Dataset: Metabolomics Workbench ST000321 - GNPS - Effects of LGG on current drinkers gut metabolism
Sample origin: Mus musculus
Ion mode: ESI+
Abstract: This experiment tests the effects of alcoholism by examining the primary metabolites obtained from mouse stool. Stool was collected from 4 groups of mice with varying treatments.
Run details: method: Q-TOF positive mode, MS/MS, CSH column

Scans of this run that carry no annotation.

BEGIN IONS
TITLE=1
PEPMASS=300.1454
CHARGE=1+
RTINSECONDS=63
71.0496 258
93.0591 148
106.0662 999
107.0104 81
108.0708 44
147.8914 32
149.0375 152
149.0608 69
175.0503 77
196.0637 66
282.1326 83
283.1281 103
297.2348 42
300.1412 611
END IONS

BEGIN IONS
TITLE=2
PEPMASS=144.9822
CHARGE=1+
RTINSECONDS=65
44.0499 637
59.0613 45
62.0093 47
62.9297 999
62.9688 45
103.9650 167
END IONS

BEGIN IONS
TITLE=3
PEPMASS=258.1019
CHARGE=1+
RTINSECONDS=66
64.9995 45
93.0544 208
98.9716 53
106.0658 999
133.0178 114
150.0380 335
165.1265 150
186.0563 381
186.1026 76
225.1618 150
240.0828 57
242.1331 59
242.1734 65
251.1152 57
END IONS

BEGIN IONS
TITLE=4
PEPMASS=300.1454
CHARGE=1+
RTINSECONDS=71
45.0316 47
93.0549 202
106.0658 710
137.0039 35
147.0196 45
163.0198 109
168.0324 59
168.0532 43
175.1177 49
208.0574 42
224.0453 40
258.1487 49
282.1328 68
300.1471 999
END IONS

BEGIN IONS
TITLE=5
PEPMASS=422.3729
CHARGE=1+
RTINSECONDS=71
59.0518 135
85.0328 79
95.0823 150
97.0988 115
100.1130 448
138.0201 112
163.1433 87
197.2002 208
198.1844 410
206.1456 145
280.2679 190
297.2914 999
298.1341 76
323.2678 445
END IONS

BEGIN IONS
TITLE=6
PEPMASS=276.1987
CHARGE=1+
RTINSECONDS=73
59.0306 144
59.0559 30
87.0634 999
103.9600 84
115.0911 613
115.1439 60
196.8718 80
202.1844 65
215.1316 41
226.9098 25
236.1117 31
269.7368 25
END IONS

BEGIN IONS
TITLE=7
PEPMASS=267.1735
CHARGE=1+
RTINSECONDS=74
43.0495 165
80.0333 97
90.1000 98
98.9830 999
134.8636 97
148.9552 107
158.9486 137
169.0977 294
191.2199 113
203.1227 466
223.8830 97
251.2990 125
252.1213 987
252.2030 129
END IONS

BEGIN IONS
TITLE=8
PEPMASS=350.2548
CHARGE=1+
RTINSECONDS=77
45.0315 228
59.0349 191
75.0449 241
81.0713 413
81.0934 140
87.0615 820
88.1038 164
109.0761 153
115.0925 999
116.0915 164
117.0734 372
143.0825 297
160.0095 138
171.1217 845
END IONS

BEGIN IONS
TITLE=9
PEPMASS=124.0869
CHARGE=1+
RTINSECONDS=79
42.0346 130
63.9749 76
74.9224 67
83.0620 625
83.0838 109
84.0601 73
88.8999 65
97.0896 207
106.0651 98
107.0549 406
124.0887 999
END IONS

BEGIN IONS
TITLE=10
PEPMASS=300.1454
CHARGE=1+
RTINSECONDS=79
45.0361 210
72.0238 17
93.0576 139
106.0664 339
115.0888 54
193.0685 15
239.9138 15
241.0763 40
258.0977 25
270.0996 82
282.1408 77
283.7436 24
293.0878 15
300.1447 999
END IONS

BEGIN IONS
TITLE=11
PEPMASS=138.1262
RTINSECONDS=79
43.0147 218
43.0549 999
79.0498 146
88.0344 144
91.0528 160
91.0778 82
END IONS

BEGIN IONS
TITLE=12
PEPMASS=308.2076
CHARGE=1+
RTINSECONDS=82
48.9861 225
59.0324 148
59.0451 151
69.0667 251
73.0368 235
87.0644 943
87.0929 211
89.0442 200
115.0524 144
115.0946 999
121.9603 197
125.9185 109
129.0927 152
218.1927 106
END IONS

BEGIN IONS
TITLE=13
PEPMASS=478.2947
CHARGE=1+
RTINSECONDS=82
44.0546 250
62.0586 500
62.0863 82
69.0325 337
81.0702 668
81.0924 189
97.0668 999
97.0927 243
135.0406 81
337.2781 615
337.3319 181
338.0072 88
349.7243 71
417.8473 75
END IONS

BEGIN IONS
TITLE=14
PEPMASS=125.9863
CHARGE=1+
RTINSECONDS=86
40.9727 999
40.9980 138
45.9692 80
53.0411 296
62.0136 188
62.9484 96
65.9414 73
98.9667 112
108.0390 145
109.0342 365
END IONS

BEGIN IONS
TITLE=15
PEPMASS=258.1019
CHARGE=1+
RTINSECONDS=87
55.0517 202
58.0699 103
93.0558 999
93.0740 355
93.1053 55
99.9228 52
106.0677 971
150.0369 82
157.9193 57
186.0584 204
189.9886 90
216.1225 200
226.1389 305
240.0845 231
END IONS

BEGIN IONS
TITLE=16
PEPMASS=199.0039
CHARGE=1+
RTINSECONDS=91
43.0259 51
62.9284 168
69.0666 146
83.9198 25
95.0611 56
112.8847 25
115.0570 56
130.9666 999
131.0224 45
131.0553 41
131.0992 22
143.0793 44
170.0502 26
189.2404 24
END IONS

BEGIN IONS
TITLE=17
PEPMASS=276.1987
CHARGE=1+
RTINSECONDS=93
45.0176 116
59.0323 870
59.9861 107
87.0673 863
89.0377 451
115.0638 88
115.0918 999
115.1213 165
115.1482 84
127.0792 487
136.9081 82
171.0443 106
241.9645 98
END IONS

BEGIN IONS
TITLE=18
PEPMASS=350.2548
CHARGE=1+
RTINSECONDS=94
45.0336 470
46.0674 235
59.0299 999
87.0637 986
115.0909 539
117.0731 115
117.1059 90
143.0951 98
144.1159 150
149.0979 85
171.1190 842
275.8461 163
278.1609 174
290.3267 207
END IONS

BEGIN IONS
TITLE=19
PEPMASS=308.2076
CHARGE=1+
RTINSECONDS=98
53.0331 162
56.0501 917
85.1057 185
86.0955 481
87.0600 999
87.1043 166
98.0567 337
129.0709 457
129.1003 236
145.0937 178
145.1167 145
145.1580 149
195.0609 124
275.6950 114
END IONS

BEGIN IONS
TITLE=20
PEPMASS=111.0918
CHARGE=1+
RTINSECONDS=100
41.0413 360
56.0488 506
76.9245 117
81.0417 326
81.0593 252
83.0571 999
96.0662 449
109.1108 138
111.0945 538
END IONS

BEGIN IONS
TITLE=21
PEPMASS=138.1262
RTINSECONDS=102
55.0561 561
56.0474 792
58.0796 129
65.0428 251
68.0484 142
81.0479 266
81.0672 999
81.1007 151
105.0719 429
112.8442 141
121.0963 806
122.0974 182
END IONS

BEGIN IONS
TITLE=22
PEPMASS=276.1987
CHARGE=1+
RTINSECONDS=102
58.0683 95
59.0285 208
61.0070 100
61.0234 56
87.0623 999
87.0887 170
91.0149 61
97.0611 92
102.0360 90
115.0897 177
117.0686 203
122.1057 120
143.0945 82
161.0022 88
END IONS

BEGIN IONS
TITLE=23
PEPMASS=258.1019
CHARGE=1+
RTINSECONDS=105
45.0165 179
57.0716 100
79.0555 85
93.0580 101
106.0672 999
106.1371 37
106.9478 31
133.0096 36
178.1945 28
205.1324 137
205.1679 27
235.1824 29
240.0831 154
242.1526 41
END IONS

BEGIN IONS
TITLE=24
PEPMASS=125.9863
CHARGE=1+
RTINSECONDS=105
40.9700 999
46.9472 64
69.0429 331
69.0778 70
84.9578 299
87.1159 67
90.0085 68
106.0617 80
121.8337 67
END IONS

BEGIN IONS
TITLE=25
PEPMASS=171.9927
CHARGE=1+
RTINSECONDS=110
62.9301 999
62.9549 153
62.9901 33
67.0553 152
67.0761 46
69.0414 33
93.0629 30
130.9639 325
131.0028 59
END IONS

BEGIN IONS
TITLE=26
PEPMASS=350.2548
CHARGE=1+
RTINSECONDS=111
45.0340 120
56.0526 363
58.0710 270
87.0607 664
89.0450 255
115.0928 999
115.8787 133
117.0716 172
117.1072 97
143.0864 408
143.1155 82
144.0390 125
164.8277 72
171.1212 356
END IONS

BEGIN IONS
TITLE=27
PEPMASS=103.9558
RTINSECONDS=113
43.9448 94
55.2984 176
58.0666 999
60.7548 126
62.9378 103
65.2577 88
68.5843 87
78.4586 96
89.6863 106
94.3976 97
95.6521 99
END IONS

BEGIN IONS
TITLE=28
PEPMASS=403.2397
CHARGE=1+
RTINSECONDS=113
80.9511 205
186.0836 429
188.0997 656
212.1109 277
214.0760 495
228.1302 999
228.1722 197
238.1181 239
284.2678 235
307.1420 360
347.1743 533
360.1994 190
373.1979 710
388.2042 256
END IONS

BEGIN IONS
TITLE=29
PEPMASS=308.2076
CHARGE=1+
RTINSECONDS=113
73.0478 999
87.0584 205
105.1162 97
115.0949 97
117.0725 638
117.1062 109
135.9193 89
148.0681 161
151.1931 129
206.8356 215
252.8405 113
265.1013 125
296.0287 155
END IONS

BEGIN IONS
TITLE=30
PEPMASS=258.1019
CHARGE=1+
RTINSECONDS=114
55.0562 518
68.0430 113
93.0590 999
98.0660 153
106.0625 813
106.0833 214
133.0104 302
144.8685 143
147.0684 112
186.0518 209
203.8458 152
203.8855 136
241.1048 146
245.9882 167
END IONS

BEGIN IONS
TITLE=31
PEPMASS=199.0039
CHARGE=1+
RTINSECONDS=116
56.0520 309
56.0747 97
62.9282 427
62.9583 59
63.0033 53
63.0765 23
112.8561 26
113.0710 85
130.9658 999
137.1820 56
171.1012 41
191.1964 47
195.8716 31
195.9269 34
END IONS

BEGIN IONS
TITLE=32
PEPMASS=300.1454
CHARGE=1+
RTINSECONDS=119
45.0326 92
85.1016 71
87.0657 60
93.0599 58
106.0632 196
149.0677 40
150.0391 132
208.0598 51
210.1903 103
212.0075 71
236.0858 45
264.1180 126
270.0873 39
300.1476 999
END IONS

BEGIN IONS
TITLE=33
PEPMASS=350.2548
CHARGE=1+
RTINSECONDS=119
45.0344 231
53.9030 104
56.0460 103
59.9026 69
69.0659 130
86.0646 74
87.0632 719
92.0676 75
115.0521 211
115.0915 999
115.1284 115
117.0662 225
138.1309 279
143.0837 236
END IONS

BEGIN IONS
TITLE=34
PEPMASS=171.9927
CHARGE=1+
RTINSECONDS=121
53.0380 287
55.0303 81
62.9310 455
62.9583 90
70.0609 497
70.0923 138
96.0407 705
96.0781 259
130.9704 999
131.0161 160
END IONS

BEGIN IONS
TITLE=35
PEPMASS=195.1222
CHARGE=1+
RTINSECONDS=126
45.0348 358
59.0595 374
59.0769 299
88.9318 94
92.9339 595
92.9637 138
92.9944 129
109.0365 83
116.9629 999
117.0053 172
124.0872 190
136.0930 462
144.0125 121
144.9307 75
END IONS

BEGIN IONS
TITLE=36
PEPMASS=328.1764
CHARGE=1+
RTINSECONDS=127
41.9673 79
73.0988 73
83.9707 58
86.8746 58
95.0846 999
106.0647 950
145.1661 71
145.8936 65
196.7734 59
203.1084 58
250.0549 53
256.7214 91
282.1247 123
328.1769 910
END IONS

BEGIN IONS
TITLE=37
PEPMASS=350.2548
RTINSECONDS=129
43.0683 65
59.0294 138
86.0780 48
87.0643 105
89.0561 219
91.0515 48
115.0515 74
115.0955 999
117.0747 201
143.0906 568
171.1240 54
202.0639 138
224.2610 36
307.2960 144
END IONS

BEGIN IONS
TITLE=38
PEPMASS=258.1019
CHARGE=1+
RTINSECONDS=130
45.0239 57
80.0496 155
106.0640 999
106.1056 61
110.0769 157
119.8381 57
133.0084 486
163.9821 62
185.1381 54
186.0604 323
191.1894 58
240.0830 88
249.9547 57
258.1034 622
END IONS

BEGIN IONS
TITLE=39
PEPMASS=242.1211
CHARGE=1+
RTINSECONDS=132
80.0493 23
93.0531 111
106.0641 999
135.0516 101
196.0762 41
END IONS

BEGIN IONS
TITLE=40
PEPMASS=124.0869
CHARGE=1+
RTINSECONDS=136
41.9491 86
42.0322 286
43.0286 362
83.0591 999
94.0744 186
96.0411 286
107.0609 217
107.0905 87
107.1143 79
END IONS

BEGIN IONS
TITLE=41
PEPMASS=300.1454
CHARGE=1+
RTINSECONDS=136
45.0365 129
92.9803 42
93.0595 110
106.0630 843
108.0754 46
149.0381 38
177.1221 74
191.0558 62
236.0910 112
252.0860 33
258.1508 46
269.1633 45
282.1290 89
300.1429 999
END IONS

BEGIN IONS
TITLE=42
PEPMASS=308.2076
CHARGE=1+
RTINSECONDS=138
56.0474 105
73.0489 387
87.0602 661
129.0698 999
149.1660 94
152.0562 93
180.0540 294
195.9047 178
236.7310 102
237.8193 136
246.8230 103
247.1609 208
247.9252 86
288.9436 106
END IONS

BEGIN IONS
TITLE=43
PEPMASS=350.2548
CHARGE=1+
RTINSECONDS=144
56.0487 146
57.0689 83
63.8842 99
86.0625 52
87.0633 323
89.0403 218
115.0589 66
115.0909 999
117.0748 50
143.0795 125
143.1321 105
171.1174 251
171.1695 60
189.1106 90
END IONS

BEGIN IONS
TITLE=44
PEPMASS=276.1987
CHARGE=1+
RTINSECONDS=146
48.0487 108
56.0498 585
59.0303 999
59.0594 101
83.9498 93
87.0614 922
87.1214 124
91.0530 128
115.0940 479
172.1209 670
172.1664 125
172.2109 92
180.9808 109
211.9545 279
END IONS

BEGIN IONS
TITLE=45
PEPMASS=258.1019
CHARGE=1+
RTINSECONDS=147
62.0634 64
62.0931 46
78.8854 53
93.0592 342
103.9347 42
106.0669 999
106.1427 50
186.0583 91
222.0746 277
222.1225 79
231.9908 50
234.7313 48
240.0817 577
258.1013 573
END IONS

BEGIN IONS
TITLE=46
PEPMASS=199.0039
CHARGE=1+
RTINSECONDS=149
59.0607 159
62.9307 217
77.9255 28
80.1159 28
96.1075 30
103.0128 31
109.9045 31
130.9655 999
131.0190 69
131.0690 56
131.9012 50
152.1907 40
193.8835 31
END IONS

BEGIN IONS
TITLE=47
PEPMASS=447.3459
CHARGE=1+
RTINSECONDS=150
43.9248 25
45.0447 999
45.0638 165
114.1110 25
149.9036 30
171.8467 30
204.0563 29
234.1658 63
234.9602 25
271.2784 26
277.8068 23
283.2272 42
364.0370 24
441.3584 25
END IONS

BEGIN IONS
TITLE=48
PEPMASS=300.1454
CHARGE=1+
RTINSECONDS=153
93.0587 216
106.0648 999
106.1276 164
108.9188 67
133.0869 65
175.0591 65
177.0723 49
188.0793 50
200.0845 37
227.0660 65
236.0950 97
236.1296 76
282.1289 216
284.7043 60
END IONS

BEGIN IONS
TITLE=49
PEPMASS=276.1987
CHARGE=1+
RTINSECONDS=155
59.0284 999
59.0683 107
102.9970 221
115.0901 447
118.1398 116
127.1134 116
143.0827 589
153.0220 470
154.0536 347
154.0811 147
161.1329 106
170.9076 205
219.0274 116
221.1077 238
END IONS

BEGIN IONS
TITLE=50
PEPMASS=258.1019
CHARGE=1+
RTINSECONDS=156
54.9110 99
90.9092 108
93.0564 581
93.0929 87
106.0652 842
107.0689 269
135.0249 73
150.0366 150
168.0604 126
169.9272 70
170.8719 67
240.0789 67
258.1037 999
END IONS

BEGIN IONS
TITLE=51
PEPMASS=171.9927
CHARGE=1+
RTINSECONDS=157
43.0683 68
62.9280 855
63.0588 72
68.0116 161
69.0679 778
69.0968 131
103.9565 252
106.0356 137
130.9636 999
131.0097 112
END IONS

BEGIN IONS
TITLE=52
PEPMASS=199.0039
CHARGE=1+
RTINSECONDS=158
55.0536 207
62.9265 139
70.0626 131
83.0994 35
103.9565 50
108.8952 26
109.0971 30
130.9633 999
131.0360 50
131.0732 34
131.1086 26
134.9408 28
159.0722 95
181.1244 49
END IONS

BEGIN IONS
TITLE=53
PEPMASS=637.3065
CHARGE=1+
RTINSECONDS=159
57.0690 30
337.0206 71
393.0842 85
413.0531 22
525.1819 304
581.2430 999
581.4570 21
582.2490 43
637.3024 299
END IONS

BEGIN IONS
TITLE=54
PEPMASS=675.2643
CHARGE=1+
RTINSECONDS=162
80.9828 654
90.9263 245
133.0888 606
218.8326 261
246.2956 289
272.7008 386
284.8536 355
333.6707 347
350.1967 261
395.4030 255
399.3880 428
419.0058 245
660.8668 365
675.2690 999
END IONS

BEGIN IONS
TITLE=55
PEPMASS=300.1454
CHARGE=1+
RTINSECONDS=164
45.0408 44
45.0547 35
45.9613 40
80.0480 48
82.9419 34
106.0641 664
106.1098 54
115.9831 22
149.0413 87
201.1398 23
208.0500 44
236.0921 40
282.1407 118
300.1445 999
END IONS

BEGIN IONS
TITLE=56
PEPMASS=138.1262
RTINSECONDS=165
42.0326 999
68.0470 98
69.0673 349
81.0665 547
82.0638 459
82.1012 127
108.0798 270
END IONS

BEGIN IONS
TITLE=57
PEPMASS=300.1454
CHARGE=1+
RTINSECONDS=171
53.9277 32
59.0565 73
59.0785 34
80.0477 38
93.0566 91
106.0656 999
150.0363 118
163.8979 35
197.1214 35
253.0929 47
255.1555 76
282.1898 41
282.7613 114
295.9382 33
END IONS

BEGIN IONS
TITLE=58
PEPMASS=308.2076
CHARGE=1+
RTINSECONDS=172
56.0536 155
61.0052 247
72.0323 204
73.0477 641
74.0456 586
74.0779 177
87.0615 999
87.1047 247
90.0345 116
115.0922 619
129.0696 709
129.0984 245
195.2052 115
254.1220 353
END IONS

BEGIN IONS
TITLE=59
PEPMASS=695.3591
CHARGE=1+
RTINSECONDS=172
59.0601 999
125.8286 133
145.1104 102
193.8352 94
205.1362 481
205.1777 129
244.9128 94
252.0686 460
288.2718 120
385.3026 94
391.2788 120
504.4897 90
558.0959 116
637.3146 181
END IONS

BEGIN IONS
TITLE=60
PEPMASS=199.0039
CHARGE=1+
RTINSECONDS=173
56.0791 40
62.9297 614
62.9723 40
63.0061 75
68.0626 65
75.9217 49
78.9325 34
115.8609 40
130.9659 999
131.0217 96
131.0929 149
142.9681 49
172.8370 37
180.8493 52
END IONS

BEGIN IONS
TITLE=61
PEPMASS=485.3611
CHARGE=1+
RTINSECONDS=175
88.9209 60
97.1003 148
97.1340 71
113.0542 163
120.0278 110
120.0584 128
211.9621 97
237.0854 62
303.8569 55
329.0582 74
440.0087 61
473.7913 64
478.8167 63
485.3636 999
END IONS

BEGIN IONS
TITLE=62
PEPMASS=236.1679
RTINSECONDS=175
56.0486 999
56.0784 103
68.0454 168
74.0453 167
74.0647 139
75.0305 522
75.0596 111
87.0612 738
115.0873 460
133.0861 127
143.0830 82
156.1344 80
181.1227 99
211.1851 109
END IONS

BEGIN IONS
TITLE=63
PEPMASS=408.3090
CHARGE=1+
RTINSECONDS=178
81.0172 999
81.0434 226
89.0590 898
94.0237 638
150.0870 318
192.1084 597
222.1770 392
228.2868 112
229.1517 144
237.1370 240
250.1772 878
257.7332 104
327.2984 230
338.0117 147
END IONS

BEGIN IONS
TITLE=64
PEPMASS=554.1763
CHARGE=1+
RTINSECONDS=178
59.0664 187
73.0470 632
207.0353 515
223.0634 935
251.8570 124
267.0159 206
281.0522 456
297.0818 105
326.9703 164
355.0644 999
371.0835 122
386.2900 92
513.5871 96
541.6499 102
END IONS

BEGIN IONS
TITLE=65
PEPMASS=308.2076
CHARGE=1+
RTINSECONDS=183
47.0685 123
73.0477 999
73.0709 125
115.0940 805
117.0741 369
129.0690 333
130.0723 389
143.0903 544
172.0293 84
199.1590 105
242.2322 84
265.0732 94
285.7127 98
291.2390 367
END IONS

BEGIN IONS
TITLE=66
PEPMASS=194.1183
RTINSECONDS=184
46.0202 71
55.9202 65
77.0355 191
107.0500 999
107.0790 304
107.1050 95
107.1460 82
116.9662 153
134.0880 140
135.0404 394
142.1782 66
178.9370 73
END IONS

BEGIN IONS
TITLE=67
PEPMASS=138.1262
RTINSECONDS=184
45.0087 121
67.0248 164
81.0586 915
90.0840 121
96.0801 999
112.8737 125
138.1223 584
END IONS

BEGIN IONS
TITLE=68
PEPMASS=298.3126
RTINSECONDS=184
43.0531 695
43.0708 118
46.0241 116
71.0804 445
71.1047 116
72.9570 126
100.0764 147
102.0935 425
147.1027 999
147.1761 205
153.1417 126
186.1921 160
189.2092 146
196.0067 283
END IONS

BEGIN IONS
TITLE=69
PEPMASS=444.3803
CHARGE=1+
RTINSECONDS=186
59.0591 999
60.0625 213
73.0409 181
79.0541 130
99.9537 126
121.0633 270
219.1719 82
224.2861 82
258.9057 123
360.6568 78
394.3864 88
417.5047 97
436.8095 92
437.5377 105
END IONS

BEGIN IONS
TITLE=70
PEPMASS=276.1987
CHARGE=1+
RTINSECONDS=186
59.0339 349
59.0575 183
84.1021 106
87.0639 109
89.0373 513
115.0933 999
168.2013 105
177.8793 98
195.1815 121
END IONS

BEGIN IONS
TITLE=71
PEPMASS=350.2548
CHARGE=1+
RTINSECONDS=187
59.0332 145
87.0647 774
89.0520 60
115.0587 321
115.0923 999
116.0990 48
117.0728 375
143.0883 357
143.1226 85
164.9231 141
171.1182 378
172.1199 80
202.8056 65
307.1244 207
END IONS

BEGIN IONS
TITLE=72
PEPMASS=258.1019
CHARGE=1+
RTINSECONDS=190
83.0864 188
93.0602 113
106.0665 557
133.0142 185
134.0403 52
168.0413 79
176.1304 110
186.0525 312
186.0900 154
187.8193 125
216.0889 63
224.0635 193
240.0888 172
258.1008 999
END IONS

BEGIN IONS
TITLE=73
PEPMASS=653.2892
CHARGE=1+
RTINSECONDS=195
57.0690 168
99.0223 86
329.0922 200
369.1755 519
380.4479 84
405.4272 66
447.1751 324
536.6135 131
541.1522 480
545.8552 75
581.7075 80
597.2215 901
598.2343 217
653.2869 999
END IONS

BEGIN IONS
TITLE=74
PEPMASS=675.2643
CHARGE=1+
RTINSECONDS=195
67.0423 40
185.0758 114
247.9580 63
288.9442 38
294.7937 38
304.8888 51
321.0855 43
426.1308 44
435.2211 146
458.1453 37
491.0826 69
530.4144 60
672.1971 37
675.2573 999
END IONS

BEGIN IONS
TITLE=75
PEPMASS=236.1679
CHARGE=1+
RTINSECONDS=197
56.0481 999
87.0612 304
87.9918 101
103.0583 418
115.0896 605
135.0914 434
135.1383 101
139.9948 93
154.8523 94
175.9161 79
219.1166 459
233.1999 116
END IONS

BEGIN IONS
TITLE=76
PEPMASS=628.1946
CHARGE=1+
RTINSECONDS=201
73.0476 138
149.0410 119
207.0292 63
223.0628 375
266.9988 241
281.0505 221
282.0422 55
297.0747 42
341.0157 212
355.0695 999
355.1591 67
356.0556 90
371.1008 268
429.0935 161
END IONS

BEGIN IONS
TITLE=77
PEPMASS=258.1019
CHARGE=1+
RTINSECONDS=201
59.0669 72
93.0570 120
106.0250 98
106.0655 999
121.1612 38
147.0962 106
163.1492 50
168.0378 74
168.0672 44
186.0548 352
186.1164 47
233.2086 37
240.0799 289
240.9109 37
END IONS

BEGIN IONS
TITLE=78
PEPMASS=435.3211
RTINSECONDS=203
45.0445 999
86.0627 186
90.9718 41
98.0998 66
99.0634 42
121.9262 44
136.0611 92
159.9542 44
207.8165 46
256.8676 48
295.7520 48
346.9899 44
371.8693 38
399.2719 63
END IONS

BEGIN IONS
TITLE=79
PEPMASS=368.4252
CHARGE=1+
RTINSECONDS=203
60.9871 26
69.0421 33
87.9809 29
91.0496 104
160.1213 81
184.2172 27
195.9120 25
200.2386 37
225.8564 28
236.1211 27
287.3169 25
293.0994 33
318.3689 28
368.4228 999
END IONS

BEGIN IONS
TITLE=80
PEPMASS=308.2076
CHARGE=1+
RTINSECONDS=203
73.0448 517
74.0055 165
82.0084 122
87.0661 999
98.9149 125
102.0707 837
115.0966 870
155.9481 114
163.8864 122
171.1187 506
186.0696 143
252.0200 243
300.3325 134
END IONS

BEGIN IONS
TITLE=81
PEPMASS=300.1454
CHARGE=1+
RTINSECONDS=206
80.0470 81
106.0636 999
137.1063 126
137.1617 31
140.1331 24
156.0953 22
168.0468 27
208.0654 29
237.0844 62
252.1022 27
254.1006 81
282.1292 146
282.1892 26
300.1487 574
END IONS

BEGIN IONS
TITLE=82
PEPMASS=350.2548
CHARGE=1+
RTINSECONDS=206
59.0275 300
87.0622 483
87.0924 68
89.0612 51
115.0579 47
115.0915 999
115.1441 115
140.1576 35
143.0891 291
171.1163 338
171.1542 120
216.0825 179
296.1659 34
335.6971 34
END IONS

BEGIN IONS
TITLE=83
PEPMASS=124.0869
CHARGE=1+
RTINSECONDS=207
42.0328 999
42.0495 217
66.0346 97
83.0586 137
105.8530 87
124.0851 585
END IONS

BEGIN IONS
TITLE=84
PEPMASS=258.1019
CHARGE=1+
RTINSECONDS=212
81.0747 79
93.0598 384
106.0621 999
106.1088 105
133.0144 75
133.0482 71
154.0173 49
186.0596 328
194.8959 64
210.0849 52
240.0875 348
258.0999 577
END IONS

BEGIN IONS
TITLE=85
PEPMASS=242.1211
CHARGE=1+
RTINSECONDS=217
73.0274 75
78.0442 49
79.0583 131
106.0639 999
107.0138 51
107.0672 32
134.0179 52
134.0427 35
136.1314 27
150.0341 61
196.1125 35
197.1558 36
214.0825 102
214.1480 45
END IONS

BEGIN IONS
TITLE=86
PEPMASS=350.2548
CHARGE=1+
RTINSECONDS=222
56.0467 264
87.0603 755
88.0764 84
89.0410 375
115.0930 999
115.1290 87
116.0907 170
117.0739 244
143.0947 170
171.1174 496
173.1001 265
222.1590 178
235.8473 105
294.2253 95
END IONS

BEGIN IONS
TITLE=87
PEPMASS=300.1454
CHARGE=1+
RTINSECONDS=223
45.0354 42
58.0706 29
93.0566 100
93.0850 37
106.0670 668
125.0887 34
184.0331 36
208.0495 29
236.1049 64
252.0842 67
280.8689 30
282.1332 118
282.1698 50
300.1438 999
END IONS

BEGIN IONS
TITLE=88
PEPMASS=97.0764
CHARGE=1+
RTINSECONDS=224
41.7148 186
42.2580 120
45.7228 138
56.0508 999
56.0920 120
60.4225 142
60.4407 119
61.4635 133
65.8666 132
69.6635 166
97.0780 834
END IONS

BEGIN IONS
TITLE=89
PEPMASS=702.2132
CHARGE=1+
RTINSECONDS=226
149.0423 125
186.8887 83
223.0605 304
281.0535 289
297.0770 101
341.0172 544
342.0210 94
355.0720 999
356.0699 160
371.0992 488
416.0360 80
429.0820 393
430.0856 125
445.1183 203
END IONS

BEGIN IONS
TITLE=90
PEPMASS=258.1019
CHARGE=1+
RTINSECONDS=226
45.0331 340
55.0509 274
106.0639 999
106.1002 108
148.0559 264
150.0362 547
155.0013 86
168.0585 294
186.0514 301
200.1230 270
207.0273 192
224.0506 391
241.1071 222
252.9880 84
END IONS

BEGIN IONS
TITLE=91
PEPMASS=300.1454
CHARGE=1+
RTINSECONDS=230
55.0529 106
55.0673 56
93.0575 145
106.0653 810
106.1373 45
120.0496 55
140.8523 56
147.0148 41
168.0386 109
175.0497 85
208.0648 56
282.1235 122
297.2549 40
300.1418 999
END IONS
